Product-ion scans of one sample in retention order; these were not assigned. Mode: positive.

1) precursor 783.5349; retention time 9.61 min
DOMINANT: 781.5413, 781.8763, 783.5389 | INTERMEDIATE: 87.0452, 99.0784, 331.2275, 698.9590, 780.2308, 780.5215, 781.2025 | MINOR: 81.0313, 117.0907, 118.0922, 124.0903, 157.1208, 175.1344, 233.1681, 234.1787, 255.1562, 325.2280, 389.2461, 439.2964, 447.2973, 467.3133, 554.3736, 583.3993, 764.5327, 779.5256

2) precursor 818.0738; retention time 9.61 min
DOMINANT: 157.1207, 764.1942, 764.5393, 765.2001, 797.5394, 814.5269, 815.0577, 815.5560, 816.0604, 816.5664, 818.0759 | INTERMEDIATE: 87.0418, 116.0800, 117.0896, 175.1357, 371.2419, 759.2743, 763.8692, 764.4745, 764.8679, 768.3742, 792.0403, 794.0450, 798.0452, 798.6073, 805.7822, 815.9384, 816.2408

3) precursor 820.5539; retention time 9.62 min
DOMINANT: 818.0701, 818.5829, 820.5571 | INTERMEDIATE: 157.1217, 764.1814, 764.5231, 764.8598 | MINOR: 99.0784, 115.0721, 117.0905, 175.1331, 213.0523, 215.1626, 235.1640, 319.2325, 337.1093, 351.2545, 380.2565, 508.3488, 717.4868, 764.7861, 765.5660, 797.5377, 798.0382, 798.5568, 816.5707, 818.3276, 818.4969

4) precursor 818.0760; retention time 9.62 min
DOMINANT: 764.1932, 764.5272, 814.5358, 815.0374, 815.5666, 816.0639, 816.5665 | INTERMEDIATE: 99.0793, 101.0941, 117.0852, 175.1339, 215.1503, 329.8819, 338.1094, 467.3053, 469.3235, 543.3395, 590.9567, 666.5673, 764.8589, 765.1921, 769.5253, 797.5579, 798.0505, 798.5574, 815.1864, 815.4271, 815.7543

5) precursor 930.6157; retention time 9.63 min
DOMINANT: 930.6161 | INTERMEDIATE: 87.0427, 907.6225, 908.1102, 928.1420, 928.6448 | MINOR: 117.0943, 157.1018, 157.1245, 165.0947, 175.1309, 190.8990, 215.1481, 273.1924, 277.1574, 313.2007, 371.2299, 505.1170, 563.3861, 583.3881, 666.9240, 678.4527, 719.5129, 853.5856, 921.1888, 927.6454, 928.4027, 928.9569

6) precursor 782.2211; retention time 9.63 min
DOMINANT: 81.0272, 87.0454, 115.0746, 175.1311, 255.1600, 343.9272, 374.7440, 380.2614, 438.2802, 467.3065, 503.3161, 533.3329, 603.4224, 697.9239, 700.5551, 733.4941, 764.8697, 779.0604, 779.5323, 779.6050, 780.2411, 780.2978, 780.5579, 782.2167

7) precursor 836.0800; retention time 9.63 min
DOMINANT: 117.0905, 836.0743 | INTERMEDIATE: 87.0420, 99.0791, 115.0738, 175.1309, 186.1248, 215.1407, 233.1769, 305.8599, 337.1024, 342.9238, 467.3117, 496.3318, 505.3329, 679.4543, 756.5151, 782.8829, 783.8968, 795.5484, 833.1018, 833.6014, 833.6622, 834.1019 | MINOR: 159.1392, 244.1654, 525.3685, 640.4174

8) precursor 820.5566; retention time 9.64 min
DOMINANT: 818.5770, 820.5576 | INTERMEDIATE: 157.1198, 764.1852, 764.5273, 764.8644, 818.0695 | MINOR: 87.0408, 99.0827, 101.0694, 101.0948, 115.0771, 117.0881, 175.1344, 186.1257, 233.1773, 235.1720, 264.1818, 325.8820, 338.1114, 603.4066, 763.2194, 771.1794, 816.0721, 816.5721, 817.0366, 817.5759, 817.6422

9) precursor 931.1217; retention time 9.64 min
DOMINANT: 931.1241 | INTERMEDIATE: 87.0426, 928.1420, 928.6445, 929.1635 | MINOR: 81.0292, 88.0474, 108.0849, 139.0712, 145.0854, 175.1302, 203.1290, 255.1651, 261.1665, 302.2014, 505.3308, 679.4573, 680.4713, 878.5988, 902.1066, 907.6115, 908.0999, 908.6071, 909.1203, 911.6310, 926.6642, 929.3660, 929.4295

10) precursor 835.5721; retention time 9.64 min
DOMINANT: 835.5768 | INTERMEDIATE: 99.0789, 117.0915, 325.2186, 525.3531, 833.0968, 833.5954 | MINOR: 87.0421, 157.1194, 172.0681, 175.1328, 233.1782, 234.1814, 247.8369, 264.1878, 267.1697, 337.1014, 342.2163, 487.3158, 505.3275, 583.3972, 583.9055, 621.4071, 679.4620, 737.4944, 782.8528, 783.5366, 783.8810

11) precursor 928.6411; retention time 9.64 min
DOMINANT: 87.0423, 907.6093, 908.1226, 928.6371 | INTERMEDIATE: 117.0913, 145.0836, 203.1301, 233.1725, 287.1898, 821.0593, 879.9639, 908.6208, 925.6601, 926.1697 | MINOR: 157.1195, 255.1483, 421.9542, 661.4641, 680.4526, 719.5201, 880.3542, 881.5751, 885.1294, 911.6202, 921.6826, 924.6117, 925.9606

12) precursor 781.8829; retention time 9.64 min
DOMINANT: 87.0427, 117.0906, 233.1764, 438.2866, 621.4264, 779.4928, 781.8860 | INTERMEDIATE: 99.0784, 101.0698, 133.0844, 438.7898, 445.2792, 467.2963, 496.8351, 505.3305, 554.3721, 615.4352, 679.4655, 774.9035, 778.5240, 780.2284

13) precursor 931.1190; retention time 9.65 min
DOMINANT: 928.1436, 928.6449, 931.1219 | INTERMEDIATE: 87.0418, 929.1619 | MINOR: 117.0899, 175.1337, 244.1672, 258.1603, 273.1788, 287.1859, 338.1059, 365.1258, 763.4802, 843.5612, 878.9539, 879.0927, 880.2808, 881.2667, 907.6194, 908.1182, 908.6202, 909.1120, 909.6591, 922.6064, 927.1733, 928.0374, 929.5742

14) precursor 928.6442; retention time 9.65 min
DOMINANT: 87.0434, 928.6472 | INTERMEDIATE: 81.0304, 907.6185, 908.1210, 908.6172, 909.1094, 925.6602, 926.1693 | MINOR: 88.0439, 99.0779, 101.0953, 115.0740, 117.0909, 186.1225, 203.1241, 233.1759, 417.2329, 434.9860, 488.3067, 583.3955, 765.5153, 791.2616, 844.6006, 853.5809, 923.7278, 925.1421, 926.6550

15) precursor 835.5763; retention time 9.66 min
DOMINANT: 835.5774 | INTERMEDIATE: 87.0431, 99.0800, 117.0902, 157.1218, 175.1282, 273.1876, 783.5345, 833.1017, 833.6107 | MINOR: 101.0972, 186.1246, 313.2009, 322.2067, 380.2481, 388.3710, 467.8016, 496.3401, 525.3491, 525.8466, 554.3749, 583.9094, 612.4271, 622.4452, 679.4560, 795.5381, 815.0640, 833.5437

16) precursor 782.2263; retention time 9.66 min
DOMINANT: 87.0406, 99.0776, 117.0891, 175.1362, 203.1251, 287.1933, 621.4266, 733.5193, 737.5019, 780.2388, 782.2181 | INTERMEDIATE: 157.1259, 206.1419, 233.1759, 273.1878, 525.3466, 533.3341, 554.8811, 698.9503, 778.5134, 779.5049

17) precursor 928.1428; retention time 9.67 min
DOMINANT: 87.0450, 926.1677, 928.1462 | INTERMEDIATE: 117.0896, 203.1268, 907.6176, 908.1169, 908.6235, 924.0143, 925.6654 | MINOR: 81.0310, 99.0803, 101.0943, 186.9152, 283.1569, 337.0971, 341.1854, 457.2921, 583.3950, 591.3782, 781.6003, 855.5858, 880.6161, 909.0983, 909.1449, 909.5831, 922.7740, 925.1645

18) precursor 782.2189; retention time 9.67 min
DOMINANT: 81.0301, 87.0419, 101.0953, 117.0910, 175.1311, 206.1399, 233.1718, 305.8735, 331.2147, 337.1068, 389.2554, 505.3311, 525.3428, 583.3969, 612.4171, 621.4180, 679.4661, 737.4926, 738.4987, 762.5142, 778.5233, 779.5176, 779.5636, 780.5547, 782.2139

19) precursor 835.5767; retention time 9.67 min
DOMINANT: 835.5791 | INTERMEDIATE: 87.0430, 99.0796, 117.0923, 175.1337, 264.1809, 337.1021, 438.2874, 505.3482, 583.4000, 670.4565, 833.1007, 833.5973 | MINOR: 115.0749, 186.1185, 233.1732, 273.1920, 380.2473, 467.3072, 553.8818, 554.3741, 554.8751, 563.3864, 737.5104, 783.5223, 783.8797, 784.2166, 784.5546

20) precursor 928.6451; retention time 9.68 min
DOMINANT: 87.0442, 908.1157, 928.6463 | INTERMEDIATE: 117.0904, 261.1710, 907.6177, 908.6288, 925.6583, 926.1636, 926.6724 | MINOR: 88.0463, 175.1319, 229.1432, 313.1985, 331.2435, 415.2319, 475.2902, 683.4609, 765.4989, 844.0670, 844.5892, 863.5774, 878.6089, 879.1070, 879.6103, 894.6401, 909.1181, 924.6552

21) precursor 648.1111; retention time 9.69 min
DOMINANT: 337.1051, 648.1113 | INTERMEDIATE: 117.0892 | MINOR: 81.0303, 88.0447, 178.8437, 244.1542, 273.1884, 302.2202, 337.0547, 338.1098, 339.1109, 423.1959, 429.2888, 481.3112, 487.3245, 570.4211, 589.3586, 625.4532, 644.2744, 644.9461, 645.4748, 645.7889, 646.4161, 646.4620

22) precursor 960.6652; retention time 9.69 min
DOMINANT: 960.6692 | MINOR: 101.1022, 117.0906, 213.1135, 346.1842, 366.1299, 559.2147, 748.2159, 786.0167, 793.4897, 835.5729, 851.6227, 872.5749, 873.0493, 874.0831, 912.6283, 931.1310, 933.6331, 936.6354, 944.8888, 949.8242, 957.1730, 957.6444, 957.9961, 958.0919, 958.1740, 958.6388, 958.6856

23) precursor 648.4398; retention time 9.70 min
DOMINANT: 337.1041, 648.4421 | INTERMEDIATE: 338.1053 | MINOR: 117.0882, 175.1338, 215.1395, 244.1695, 291.2249, 305.8658, 331.2054, 337.0291, 339.1025, 365.1257, 447.2965, 602.4189, 603.1979, 629.1146, 645.4798, 645.7773, 646.4211, 646.7968, 646.9070

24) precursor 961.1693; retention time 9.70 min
DOMINANT: 961.1683 | INTERMEDIATE: 958.6925, 959.6628 | MINOR: 87.0462, 175.1322, 215.1445, 291.2154, 337.0971, 338.1206, 341.0108, 365.1426, 417.9489, 429.2857, 621.3224, 650.4166, 737.5196, 831.6462, 894.1113, 900.9422, 932.1387, 957.3210, 957.6719, 957.9982, 958.1275, 958.1926, 958.3184, 959.0139, 959.1906

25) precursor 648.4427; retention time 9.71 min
DOMINANT: 337.1039, 648.4419 | INTERMEDIATE: 338.1086 | MINOR: 81.0301, 117.0908, 175.1320, 186.1252, 215.1458, 233.1728, 244.1663, 247.8323, 255.1973, 267.1768, 291.2151, 302.7035, 305.8738, 337.0476, 554.8651, 608.4172, 621.4163, 641.4296, 645.4993, 646.4575, 646.7880, 646.9373

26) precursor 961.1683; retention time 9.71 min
DOMINANT: 961.1709 | INTERMEDIATE: 958.1855, 958.6917, 959.6526 | MINOR: 87.0407, 117.0930, 157.1191, 175.1276, 233.1751, 267.1470, 292.2172, 337.1095, 429.2801, 779.2833, 853.5862, 873.0764, 874.1091, 900.6229, 927.0560, 931.1257, 931.6156, 957.1719, 957.3168, 957.6686, 958.3112, 958.9979, 959.1864, 959.5533

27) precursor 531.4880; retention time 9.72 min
DOMINANT: 531.4893 | INTERMEDIATE: 529.3580, 529.4064 | MINOR: 101.0731, 205.1108, 214.9383, 221.1246, 224.1075, 240.2284, 265.1382, 265.1809, 281.8289, 291.2176, 304.8123, 337.1096, 366.7302, 369.4408, 431.9398, 432.9627, 464.2639, 467.8563, 485.2800, 489.2955, 513.2879, 527.4622, 528.3448, 528.3940, 528.9874

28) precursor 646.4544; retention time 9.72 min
DOMINANT: 117.0914, 337.1042 | INTERMEDIATE: 175.1322, 186.1243, 215.1433, 233.1730, 248.1671, 305.8787, 365.1465, 429.2861, 487.3234 | MINOR: 302.7076, 305.1900, 313.1908, 447.2951, 500.3401, 545.3582, 546.3593, 608.4282, 633.4172, 638.7722, 643.2247, 643.5952

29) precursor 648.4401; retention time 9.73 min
DOMINANT: 337.1049, 648.4434 | INTERMEDIATE: 117.0924, 338.1055 | MINOR: 81.0291, 99.0777, 175.1333, 186.1209, 214.9018, 215.1460, 233.1767, 244.1647, 247.8324, 267.1766, 302.2072, 308.0868, 447.2990, 608.4279, 609.4121, 640.7894, 641.1130, 641.4629, 645.3917, 645.4812, 646.4510, 646.7839

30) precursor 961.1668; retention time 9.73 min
DOMINANT: 961.1686 | INTERMEDIATE: 958.1999, 958.6943, 959.1914, 959.6440 | MINOR: 99.0797, 101.0949, 115.0745, 117.0932, 157.1193, 175.1320, 233.1750, 313.2032, 331.7283, 337.1028, 371.2354, 401.2560, 403.1347, 793.4796, 799.6575, 873.5998, 930.6205, 931.1096, 957.6572, 957.9814, 958.3268, 958.4902, 959.0266

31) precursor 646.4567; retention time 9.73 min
DOMINANT: 337.1029 | INTERMEDIATE: 81.0285, 117.0906, 175.1305, 215.1434, 244.1614, 248.1583, 273.1895, 302.2041, 380.2519, 389.2539, 608.4293 | MINOR: 186.1180, 233.1749, 267.1487, 267.1813, 365.1241

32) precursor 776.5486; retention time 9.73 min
DOMINANT: 87.0423, 99.0789, 115.0727, 117.0898, 157.1206, 175.1331, 229.1406, 233.1713, 247.8350, 302.2087, 383.2620, 409.2664, 438.2903, 447.2892, 467.3107, 496.3291, 679.4566, 737.4973, 773.5201, 773.8569 | INTERMEDIATE: 255.1511, 305.8792, 389.2493, 448.3012, 467.8164, 525.3506, 554.3760, 563.3840

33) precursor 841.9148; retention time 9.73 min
DOMINANT: 841.9142 | INTERMEDIATE: 117.0900, 783.5461, 783.8735, 784.5635, 839.9299, 840.2651 | MINOR: 87.0426, 157.1214, 203.1243, 244.1671, 313.1974, 337.1052, 409.2639, 496.3469, 525.3561, 525.8528, 554.3870, 641.4240, 679.4672, 689.4408, 758.0150, 783.2101, 784.1992, 795.5468, 821.0422, 838.9583, 839.2546

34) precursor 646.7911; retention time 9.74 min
DOMINANT: 337.1046 | INTERMEDIATE: 117.0902, 175.1314, 186.1232, 215.1449, 233.1730, 244.1674 | MINOR: 81.0290, 87.0435, 157.1036, 247.8293, 267.1785, 273.1424, 273.1891, 287.6976, 302.2139, 302.7057, 338.1067, 429.2712, 631.7908, 640.7799, 641.1218, 644.4373

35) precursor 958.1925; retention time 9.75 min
DOMINANT: 958.1935 | INTERMEDIATE: 87.0441, 101.0961, 115.0794, 117.0910, 118.0912, 233.1758, 234.1794, 291.2143, 330.6955, 337.1123, 389.2586, 621.4190, 795.5423, 858.0499, 873.0753, 899.6043, 899.9554, 936.6432, 953.6791, 954.6759, 955.6409, 956.2244 | MINOR: 298.7197, 679.4750, 683.5141, 956.3455, 956.6613

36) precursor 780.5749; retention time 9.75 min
DOMINANT: 87.0422, 99.0788, 117.0891, 175.1329, 186.1216, 233.1736, 267.1834, 273.1896, 363.9093, 383.2678, 409.2753, 447.2953, 467.3102, 467.8001, 496.3280, 505.3330, 525.3522, 554.3710, 554.8740, 563.3849, 583.3950, 612.4117, 612.9156, 621.4235, 679.4658, 737.4987, 777.5260, 780.5712

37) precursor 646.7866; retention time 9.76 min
DOMINANT: 117.0903, 337.1035 | INTERMEDIATE: 81.0298, 175.1302, 215.1422, 244.1681, 247.8324, 273.1885, 640.7733 | MINOR: 99.0838, 101.0929, 115.0748, 157.1037, 186.1095, 233.1714, 267.1755, 286.8513, 338.1180, 389.2565, 438.7919, 585.0739, 641.4399, 643.4918, 643.5410, 644.4354

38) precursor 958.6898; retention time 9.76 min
DOMINANT: 117.0879, 958.6990 | INTERMEDIATE: 87.0326, 87.0494, 101.0972, 175.1343, 255.1546, 313.2056, 316.2154, 371.2418, 437.2923, 447.2885, 546.3535, 563.3807, 793.5138, 853.5847, 872.5776, 874.1016, 899.5762, 911.6052, 936.3181, 939.4329, 951.7714, 955.6342, 955.6950, 956.1868, 957.1642

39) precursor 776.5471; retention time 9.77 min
DOMINANT: 87.0437, 99.0795, 101.0959, 117.0900, 157.1203, 175.1328, 233.1737, 267.1806, 325.2196, 389.2524, 409.2705, 438.2873, 467.3134, 496.3297, 525.3473, 554.3757 | INTERMEDIATE: 186.1215, 215.1460, 215.1629, 305.8716, 371.2459, 380.7456, 447.2923, 563.3738, 583.3931, 612.4225, 679.4637, 737.5042

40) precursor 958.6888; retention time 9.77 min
DOMINANT: 117.0899, 958.6886 | INTERMEDIATE: 157.1024, 215.1441, 853.5806, 873.6023, 955.1762, 955.6792, 956.3082, 956.7101 | MINOR: 87.0416, 133.0903, 233.1760, 331.2288, 487.3306, 563.3729, 613.4125, 679.4647, 737.5081, 843.8611, 908.6249, 936.3597, 936.4577, 949.6672, 953.4005, 954.4160, 954.7130, 955.3376

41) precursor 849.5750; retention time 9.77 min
DOMINANT: 849.5798 | INTERMEDIATE: 157.1214, 845.5887, 846.8859, 847.1044, 847.5856 | MINOR: 87.0423, 101.0961, 189.0069, 313.2004, 326.2098, 331.7457, 337.1075, 365.1312, 371.0960, 451.9628, 532.4803, 747.5048, 777.5303, 786.5488, 805.5184, 826.5936, 835.5482, 845.0884, 846.2476, 846.5860, 847.2362, 847.9191

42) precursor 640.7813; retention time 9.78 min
DOMINANT: 87.0427, 117.0901, 175.1314, 186.1243, 215.1427, 233.1756, 247.8334, 273.1862, 283.2655, 637.1897, 637.4294, 638.5980 | INTERMEDIATE: 81.0302, 159.1412, 206.1359, 237.0919, 286.8589, 305.1933, 331.2313, 399.1007, 447.2870, 496.3315, 524.3033, 622.5739, 625.3911, 628.2581, 638.4532

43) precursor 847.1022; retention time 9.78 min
DOMINANT: 843.5566, 844.0616, 844.5812, 845.0784, 845.5720 | INTERMEDIATE: 87.0411, 99.0775, 827.0781, 827.1069, 841.8100, 842.9236, 843.2533, 844.9302, 847.0900 | MINOR: 85.1014, 235.1655, 337.0999, 355.0541, 371.1036, 551.9375, 771.4802, 816.0778, 821.0573, 821.5547, 826.5671, 842.2584, 842.5729, 843.9144

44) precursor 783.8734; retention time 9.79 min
DOMINANT: 783.8743 | INTERMEDIATE: 781.8872, 782.2231 | MINOR: 81.0290, 87.0423, 99.0804, 117.0909, 157.1188, 175.1324, 186.1230, 233.1752, 325.2189, 383.2639, 389.2556, 409.2668, 438.2863, 447.2904, 467.3148, 496.3307, 505.3327, 612.4156, 679.4634, 737.5066, 776.5378, 780.2267, 780.9089, 781.2169, 781.5418

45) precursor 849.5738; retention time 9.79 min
DOMINANT: 847.5940, 849.5741 | INTERMEDIATE: 233.1709, 845.5819, 846.5955, 847.1010 | MINOR: 81.0279, 87.0412, 99.0789, 101.0954, 117.0899, 157.1227, 175.1314, 207.1211, 355.0769, 447.1128, 505.3525, 506.3362, 737.4976, 805.5406, 826.5541, 826.6003, 827.5697, 845.0665, 846.0937, 846.9072, 846.9857, 847.9088

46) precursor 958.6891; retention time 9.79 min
DOMINANT: 117.0887, 957.1674, 958.6926 | INTERMEDIATE: 81.0308, 87.0407, 175.1308, 273.1913, 314.1946, 621.4523, 737.5020, 874.1011, 911.6288, 936.6414, 937.1173, 955.9773 | MINOR: 118.0923, 265.1007, 291.2166, 313.1925, 365.1298, 620.3883, 623.1298, 888.3691, 953.2692, 955.1303

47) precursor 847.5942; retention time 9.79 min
DOMINANT: 843.5626, 844.0458, 844.5872, 845.0847, 845.5867, 847.6004 | INTERMEDIATE: 81.0277, 101.0955, 157.1234, 175.1275, 206.1369, 337.1116, 371.2396, 597.3904, 603.4092, 621.4373, 797.4548, 820.5499, 821.0610, 826.5479, 830.0852, 846.0892 | MINOR: 648.7719, 764.5096, 803.0005, 827.0910, 843.9399, 844.7450

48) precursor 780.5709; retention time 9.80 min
DOMINANT: 81.0307, 99.0793, 117.0900, 157.1203, 175.1319, 233.1720, 247.8309, 305.8745, 409.2653, 409.7682, 438.2866, 438.7898, 447.2904, 448.2992, 467.3066, 467.8073, 496.3299, 496.8315, 505.3360, 525.3516, 554.3685, 554.8760, 555.3779, 563.3777, 583.3868, 679.4529, 737.5035, 777.5399

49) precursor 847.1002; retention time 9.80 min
DOMINANT: 843.5554, 844.0594, 844.5822, 845.0822, 845.5790, 847.0903 | INTERMEDIATE: 87.0429, 157.1199, 807.9971, 826.5662, 827.0561, 842.5782, 843.1086, 843.2241, 843.9114 | MINOR: 81.0327, 198.1236, 271.1545, 363.2678, 505.3512, 661.4545, 815.5358, 827.6046, 842.2538, 842.9311, 843.4661, 843.6781, 845.2515

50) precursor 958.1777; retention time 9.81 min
DOMINANT: 87.0430, 958.1823 | INTERMEDIATE: 81.0293, 117.0899, 203.1277, 233.1701, 872.6042, 907.6088, 908.1112, 936.6577, 937.1551, 937.6272, 955.1859, 955.6806, 955.7159, 956.0102 | MINOR: 101.0981, 337.1028, 389.2626, 564.3746, 783.5379, 873.6306, 874.1069, 899.9544, 908.6045, 914.6545, 930.6378, 956.3391

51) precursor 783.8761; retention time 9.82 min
DOMINANT: 783.8748 | INTERMEDIATE: 781.8873, 782.2267 | MINOR: 87.0423, 99.0796, 117.0903, 175.1342, 233.1765, 325.2194, 344.9033, 363.9140, 389.2529, 409.2686, 409.7696, 438.2940, 467.3099, 496.3317, 505.3349, 525.3546, 554.3713, 563.3784, 621.4191, 679.4594, 737.5050, 776.5476, 780.5740, 781.2103, 781.5470

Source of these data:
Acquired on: maXis
Run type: blank
Project: Danone fermentation study
Tags: fecal, fermentation, fermented foods
Repository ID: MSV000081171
